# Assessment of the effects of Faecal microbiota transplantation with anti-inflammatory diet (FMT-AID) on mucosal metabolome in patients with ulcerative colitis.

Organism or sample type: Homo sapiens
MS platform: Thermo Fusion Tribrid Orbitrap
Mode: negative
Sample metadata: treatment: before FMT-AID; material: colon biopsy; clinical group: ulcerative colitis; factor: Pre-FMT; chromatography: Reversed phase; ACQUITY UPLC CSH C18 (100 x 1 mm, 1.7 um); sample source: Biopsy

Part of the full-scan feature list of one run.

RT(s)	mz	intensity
8	90.9934	2.8e4
8	112.9876	8.1e3
8	169.0506	6.0e3
8	273.0020	4.9e3
10	174.9336	1.8e4
10	259.0226	5.4e3
12	159.8867	9.3e3
12	182.9000	7.0e3
12	100.9048	6.4e3
12	121.0141	6.2e3
14	91.0128	4.5e4
14	150.9343	7.7e3
14	85.9464	6.4e3
16	157.9312	9.5e3
16	130.9363	9.4e3
16	340.8597	8.5e3
16	77.0128	7.7e3
16	392.8697	7.4e3
16	108.9355	6.9e3
16	150.9163	6.6e3
16	307.8961	5.2e3
16	153.0556	5.0e3
17	129.9362	9.0e4
17	102.9333	3.0e4
17	119.9074	1.9e4
17	377.8439	1.6e4
17	174.9263	1.6e4
17	215.9368	9.9e3
17	458.8620	8.2e3
17	171.9316	8.0e3
17	117.9357	7.9e3
17	241.8999	7.5e3
17	172.9579	7.5e3
17	147.9468	6.9e3
17	379.0504	5.8e3
19	309.8566	4.1e4
19	163.8973	2.8e4
19	218.8538	1.5e4
19	390.8745	1.4e4
19	257.8567	1.2e4
19	165.8943	1.1e4
19	387.8339	1.1e4
19	324.8590	1.0e4
19	427.8580	9.9e3
19	416.8468	9.2e3
19	75.0156	8.4e3
19	183.9132	8.2e3
19	306.8592	7.7e3
19	106.0225	7.5e3
19	90.9082	5.4e3
21	91.0127	4.2e4
21	420.8412	2.4e4
21	237.9304	1.7e4
21	90.9960	1.1e4
21	357.8730	9.1e3
21	385.8675	9.1e3
21	492.8055	8.5e3
21	176.9339	7.4e3
21	287.9056	7.2e3
21	287.9129	5.2e3
23	352.8538	7.3e4
23	208.9346	2.4e4
23	208.9317	1.5e4
23	403.8787	1.3e4
23	324.8825	1.2e4
23	252.9164	1.1e4
23	209.9355	1.0e4
23	443.8656	1.0e4
23	194.9058	1.0e4
23	278.8534	9.3e3
23	220.8493	8.7e3
23	488.8289	8.3e3
23	152.9253	8.3e3
23	455.8213	8.0e3
23	266.8729	7.9e3
23	259.8561	7.0e3
23	314.8741	6.9e3
23	320.8645	6.3e3
23	155.0713	6.1e3
24	261.8511	6.2e4
24	257.9138	5.8e4
24	307.8907	4.1e4
24	356.8307	3.8e4
24	160.9354	3.1e4
24	322.8869	3.1e4
24	163.9413	3.0e4
24	424.8183	2.2e4
24	311.8336	2.1e4
24	311.8520	1.9e4
24	329.8386	1.7e4
24	283.9131	1.7e4
24	350.8584	1.1e4
24	247.9236	1.1e4
24	213.8877	1.0e4
24	142.9289	1.0e4
24	536.8230	9.4e3
24	490.8176	9.4e3
24	209.9191	8.2e3
24	224.9214	8.0e3
24	385.8740	7.5e3
